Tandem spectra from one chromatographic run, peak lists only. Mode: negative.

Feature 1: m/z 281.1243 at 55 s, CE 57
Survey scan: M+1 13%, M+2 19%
peakList:
  61.987: 1000
  154.916: 344
  58.111: 332
  57.314: 323
  64.480: 303

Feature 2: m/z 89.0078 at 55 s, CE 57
peakList:
  71.013: 1000
  87.008: 526

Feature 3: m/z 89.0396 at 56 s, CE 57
peakList:
  71.013: 1000
  87.008: 570
  74.916: 551
  70.994: 484

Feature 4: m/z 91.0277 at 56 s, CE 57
peakList:
  91.028: 1000
  66.748: 60
  62.417: 56
  52.219: 49
  55.649: 48

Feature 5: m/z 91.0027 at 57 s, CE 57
peakList:
  88.589: 1000
  64.019: 959

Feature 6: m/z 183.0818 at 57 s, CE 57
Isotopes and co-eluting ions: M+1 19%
peakList:
  183.082: 1000
  139.092: 780
  112.985: 70
  57.067: 56

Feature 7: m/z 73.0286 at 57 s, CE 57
peakList:
  73.029: 1000
  72.992: 24

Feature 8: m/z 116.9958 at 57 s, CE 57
peakList:
  73.029: 1000
  99.008: 110

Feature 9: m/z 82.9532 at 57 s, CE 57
peakList:
  82.953: 1000
  66.958: 123

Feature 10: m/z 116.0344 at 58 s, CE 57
peakList:
  98.024: 1000
  99.925: 794
  72.045: 703
  116.035: 400

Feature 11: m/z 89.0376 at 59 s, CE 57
peakList:
  84.011: 1000
  71.013: 977
  72.981: 835

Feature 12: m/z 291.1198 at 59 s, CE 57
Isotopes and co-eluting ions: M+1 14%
peakList:
  117.019: 1000
  116.995: 551
  79.956: 457
  190.951: 358

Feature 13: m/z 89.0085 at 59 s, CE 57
peakList:
  81.924: 1000
  54.943: 861

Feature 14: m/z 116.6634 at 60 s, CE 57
peakList:
  96.674: 1000

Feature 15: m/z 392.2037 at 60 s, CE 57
peakList:
  218.100: 1000
  123.265: 777
  118.470: 664
  270.197: 589

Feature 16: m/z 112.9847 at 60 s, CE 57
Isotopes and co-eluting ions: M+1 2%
peakList:
  68.995: 1000
  112.984: 54

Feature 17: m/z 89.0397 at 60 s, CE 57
peakList:
  87.008: 1000
  71.013: 994
  70.561: 767
  67.618: 690

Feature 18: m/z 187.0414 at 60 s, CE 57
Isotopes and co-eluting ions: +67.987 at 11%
peakList:
  187.041: 1000
  115.020: 708
  116.995: 36

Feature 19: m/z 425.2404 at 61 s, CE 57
peakList:
  425.240: 1000
  304.929: 297
  60.072: 279
  212.337: 263
  66.118: 253
  144.584: 247
  65.730: 221

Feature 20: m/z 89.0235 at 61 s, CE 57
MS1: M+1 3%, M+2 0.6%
peakList:
  89.024: 1000
  81.092: 41
  81.904: 40

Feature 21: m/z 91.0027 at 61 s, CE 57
peakList:
  80.413: 1000
  56.295: 859

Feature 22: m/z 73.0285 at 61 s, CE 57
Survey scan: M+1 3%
peakList:
  73.029: 1000
  58.487: 15
  57.952: 15

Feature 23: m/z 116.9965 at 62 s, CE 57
peakList:
  73.029: 1000
  99.008: 118

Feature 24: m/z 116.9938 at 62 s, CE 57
peakList:
  73.029: 1000
  99.008: 92

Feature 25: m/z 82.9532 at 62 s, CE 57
peakList:
  82.953: 1000
  66.958: 126

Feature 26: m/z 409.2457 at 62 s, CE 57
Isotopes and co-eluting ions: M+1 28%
peakList:
  409.247: 1000
  97.920: 284
  307.360: 281
  69.944: 268

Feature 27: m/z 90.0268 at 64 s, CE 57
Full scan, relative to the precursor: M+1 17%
peakList:
  90.027: 1000
  70.122: 97
  68.291: 90
  75.822: 87
  71.345: 79

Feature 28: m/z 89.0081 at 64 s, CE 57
peakList:
  71.013: 1000
  75.822: 780
  59.832: 684

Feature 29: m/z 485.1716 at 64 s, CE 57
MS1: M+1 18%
peakList:
  259.076: 1000
  452.865: 705
  251.007: 668
  375.221: 626
  82.045: 550

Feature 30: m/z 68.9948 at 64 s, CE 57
peakList:
  68.995: 1000
  62.004: 47

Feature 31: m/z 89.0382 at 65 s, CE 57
peakList:
  71.013: 1000
  79.070: 550
  52.652: 485

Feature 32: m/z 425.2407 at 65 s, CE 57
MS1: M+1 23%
peakList:
  425.239: 1000
  213.124: 340
  169.135: 196
  125.927: 186

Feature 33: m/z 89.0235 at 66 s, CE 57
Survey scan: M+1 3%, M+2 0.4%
peakList:
  89.024: 1000
  71.013: 60
  71.829: 34
  56.590: 33
  76.700: 31

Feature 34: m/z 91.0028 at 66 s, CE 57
peakList:
  84.004: 1000
  50.217: 754

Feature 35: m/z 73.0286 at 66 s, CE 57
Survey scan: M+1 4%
peakList:
  73.029: 1000
  57.049: 26
  63.265: 26

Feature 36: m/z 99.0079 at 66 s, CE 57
peakList:
  99.008: 1000
  98.955: 791
  98.948: 707
  97.931: 479

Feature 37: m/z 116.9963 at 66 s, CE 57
peakList:
  73.029: 1000
  99.008: 94

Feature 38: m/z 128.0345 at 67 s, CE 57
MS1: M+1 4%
peakList:
  128.034: 1000
  79.956: 168

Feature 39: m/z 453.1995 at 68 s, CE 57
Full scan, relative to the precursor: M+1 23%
peakList:
  84.197: 1000
  111.019: 928
  128.330: 863
  287.618: 856
  51.806: 830
  88.349: 793

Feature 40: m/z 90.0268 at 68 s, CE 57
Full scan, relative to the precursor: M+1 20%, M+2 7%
peakList:
  90.027: 1000
  56.132: 137
  63.663: 135
  80.666: 124

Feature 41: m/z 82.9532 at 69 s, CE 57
peakList:
  82.953: 1000
  66.958: 124
  78.923: 14

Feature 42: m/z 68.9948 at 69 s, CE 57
peakList:
  68.995: 1000
  65.500: 48
  62.880: 44
  57.794: 38
  62.994: 38
  65.297: 37
  54.799: 37
  64.035: 37
  56.642: 36
  56.216: 36
  60.139: 36
  55.955: 36
  50.060: 35
  65.051: 34

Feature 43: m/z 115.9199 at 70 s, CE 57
peakList:
  115.920: 1000
  99.925: 755
  70.073: 71
  52.047: 63

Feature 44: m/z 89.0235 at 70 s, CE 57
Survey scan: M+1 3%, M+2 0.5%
peakList:
  89.023: 1000
  58.398: 43

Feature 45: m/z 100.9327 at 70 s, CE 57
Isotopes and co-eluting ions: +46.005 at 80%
peakList:
  100.933: 1000
  55.675: 405

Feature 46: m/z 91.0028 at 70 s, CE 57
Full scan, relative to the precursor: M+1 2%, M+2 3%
peakList:
  60.375: 1000
  59.562: 846
  66.162: 819
  77.956: 795
  56.490: 793

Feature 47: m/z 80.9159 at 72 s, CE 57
peakList:
  80.916: 1000
  50.984: 6

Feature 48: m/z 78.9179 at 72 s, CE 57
peakList:
  78.918: 1000
  63.944: 10

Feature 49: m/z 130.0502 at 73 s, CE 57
peakList:
  88.040: 1000

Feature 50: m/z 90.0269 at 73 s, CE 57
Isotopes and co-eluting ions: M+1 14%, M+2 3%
peakList:
  90.027: 1000
  84.474: 273
  82.468: 251
  50.158: 219
  87.948: 212

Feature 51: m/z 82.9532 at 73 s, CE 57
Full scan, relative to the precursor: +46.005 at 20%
peakList:
  82.953: 1000
  66.958: 103
  52.920: 16
  50.707: 15
  73.775: 14

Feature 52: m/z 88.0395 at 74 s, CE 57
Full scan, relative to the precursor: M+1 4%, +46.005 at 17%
peakList:
  88.040: 1000

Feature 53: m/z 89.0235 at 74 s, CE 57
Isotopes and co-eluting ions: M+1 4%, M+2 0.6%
peakList:
  89.024: 1000
  66.244: 33

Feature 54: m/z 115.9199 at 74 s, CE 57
peakList:
  115.920: 1000
  99.925: 758
  80.880: 67
  73.993: 64

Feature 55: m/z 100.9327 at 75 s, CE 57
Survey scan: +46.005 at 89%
peakList:
  100.933: 1000
  89.699: 509
  63.184: 506
  78.431: 463
  75.342: 444
  56.056: 428

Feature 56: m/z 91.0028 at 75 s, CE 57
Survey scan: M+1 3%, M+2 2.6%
peakList:
  60.139: 1000
  55.593: 852

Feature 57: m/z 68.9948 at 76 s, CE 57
peakList:
  68.995: 1000
  64.705: 56
  53.431: 54

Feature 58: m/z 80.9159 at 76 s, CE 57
peakList:
  80.916: 1000

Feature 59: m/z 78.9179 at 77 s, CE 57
peakList:
  78.918: 1000

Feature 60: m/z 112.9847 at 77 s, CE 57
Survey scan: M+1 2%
peakList:
  68.995: 1000

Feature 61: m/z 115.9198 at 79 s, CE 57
peakList:
  115.920: 1000
  99.925: 857
  77.661: 78
  63.284: 74
  113.704: 74
  67.835: 67

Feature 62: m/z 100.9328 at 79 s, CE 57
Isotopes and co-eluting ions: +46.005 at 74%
peakList:
  99.925: 1000
  100.933: 119

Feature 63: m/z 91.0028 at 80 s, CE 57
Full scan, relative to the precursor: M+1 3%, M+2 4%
peakList:
  68.096: 1000
  50.812: 992

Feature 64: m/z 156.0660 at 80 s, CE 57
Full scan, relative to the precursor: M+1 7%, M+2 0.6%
peakList:
  156.066: 1000
  84.044: 12

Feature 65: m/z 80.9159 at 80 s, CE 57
peakList:
  80.916: 1000

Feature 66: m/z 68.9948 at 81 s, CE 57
peakList:
  68.995: 1000
  50.289: 56
  63.725: 54
  59.082: 52
  57.696: 50
  59.027: 49

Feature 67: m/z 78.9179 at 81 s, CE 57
peakList:
  78.918: 1000

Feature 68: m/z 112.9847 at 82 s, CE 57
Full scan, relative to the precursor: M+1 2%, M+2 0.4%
peakList:
  68.995: 1000
  112.985: 46

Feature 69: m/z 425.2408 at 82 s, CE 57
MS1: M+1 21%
peakList:
  425.242: 1000
  213.124: 282
  192.888: 253
  77.917: 228
  66.985: 199

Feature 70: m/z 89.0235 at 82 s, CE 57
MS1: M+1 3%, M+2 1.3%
peakList:
  89.023: 1000
  53.228: 36

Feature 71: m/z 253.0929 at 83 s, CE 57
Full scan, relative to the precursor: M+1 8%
peakList:
  80.916: 1000
  172.991: 689
  118.979: 224

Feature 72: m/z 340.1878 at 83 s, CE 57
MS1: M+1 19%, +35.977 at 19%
peakList:
  340.189: 1000
  116.071: 452
  80.916: 143
  223.108: 135
  308.806: 111
  180.102: 84

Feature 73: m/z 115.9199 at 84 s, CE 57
peakList:
  115.920: 1000
  99.925: 672

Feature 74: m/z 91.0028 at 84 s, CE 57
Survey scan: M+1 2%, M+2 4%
peakList:
  66.336: 1000
  67.717: 1000
  70.538: 959
  80.799: 930
  54.475: 870
  60.313: 831

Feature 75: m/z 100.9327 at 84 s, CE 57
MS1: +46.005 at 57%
peakList:
  100.932: 1000
  75.814: 343
  79.160: 325
  64.324: 318
  53.827: 318
  62.629: 285

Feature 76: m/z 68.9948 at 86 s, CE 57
peakList:
  68.995: 1000
  53.685: 55
  50.827: 46

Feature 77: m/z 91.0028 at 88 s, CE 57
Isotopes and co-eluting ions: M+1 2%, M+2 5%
peakList:
  72.181: 1000
  67.116: 999
  60.972: 899
  51.638: 888
  75.267: 856

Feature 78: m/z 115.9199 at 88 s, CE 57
peakList:
  115.920: 1000
  99.925: 591
  85.996: 72
  55.911: 64

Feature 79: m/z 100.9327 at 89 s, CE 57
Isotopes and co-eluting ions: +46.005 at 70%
peakList:
  100.933: 1000
  81.425: 473
  76.300: 453

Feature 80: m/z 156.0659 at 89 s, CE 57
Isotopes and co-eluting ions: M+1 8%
peakList:
  156.066: 1000
  96.008: 18

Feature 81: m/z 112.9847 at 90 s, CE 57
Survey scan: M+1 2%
peakList:
  68.995: 1000
  112.984: 43

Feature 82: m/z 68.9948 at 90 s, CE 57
peakList:
  68.995: 1000
  51.103: 37

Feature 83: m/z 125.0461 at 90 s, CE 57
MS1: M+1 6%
peakList:
  125.046: 1000

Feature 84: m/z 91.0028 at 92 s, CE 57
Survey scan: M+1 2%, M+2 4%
peakList:
  60.751: 1000
  64.063: 965
  55.370: 821

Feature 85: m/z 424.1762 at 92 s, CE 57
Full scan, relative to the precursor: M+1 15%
peakList:
  241.119: 1000
  197.129: 670
  240.866: 479
  273.131: 378
  51.916: 361

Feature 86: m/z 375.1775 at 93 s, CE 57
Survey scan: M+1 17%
peakList:
  241.118: 1000
  133.050: 431
  60.216: 296
  160.317: 292
  89.345: 279
  72.655: 270
  76.214: 267

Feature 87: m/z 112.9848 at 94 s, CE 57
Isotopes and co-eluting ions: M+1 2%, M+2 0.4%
peakList:
  68.995: 1000

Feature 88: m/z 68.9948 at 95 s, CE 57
peakList:
  68.995: 1000
  61.478: 38
  54.610: 36
  61.654: 35
  58.511: 34
  65.171: 33
  63.654: 32
  57.505: 32
  64.110: 32
  64.457: 32
  56.350: 31
  67.100: 31
  53.497: 30
  50.769: 30

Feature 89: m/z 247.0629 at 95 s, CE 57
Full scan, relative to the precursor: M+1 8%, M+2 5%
peakList:
  247.063: 1000
  83.013: 792
  145.031: 218
  118.463: 75
  229.476: 75
  154.382: 68
  64.220: 65

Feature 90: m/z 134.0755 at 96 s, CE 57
peakList:
  107.035: 1000
  92.025: 292
  65.013: 77
  134.079: 54

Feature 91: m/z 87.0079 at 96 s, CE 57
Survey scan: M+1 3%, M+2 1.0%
peakList:
  87.008: 1000
  84.006: 153
  52.702: 123
  57.220: 110

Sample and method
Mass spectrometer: Thermo Q Exactive HF hybrid Orbitrap
Sample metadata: dose: 20 µM; medium: Brain Heart Infusion; run type: medium control; treatment: Zacopridehydrochloridehydrate; material: bacterial growth medium; sample source: bacterial growth media
Study: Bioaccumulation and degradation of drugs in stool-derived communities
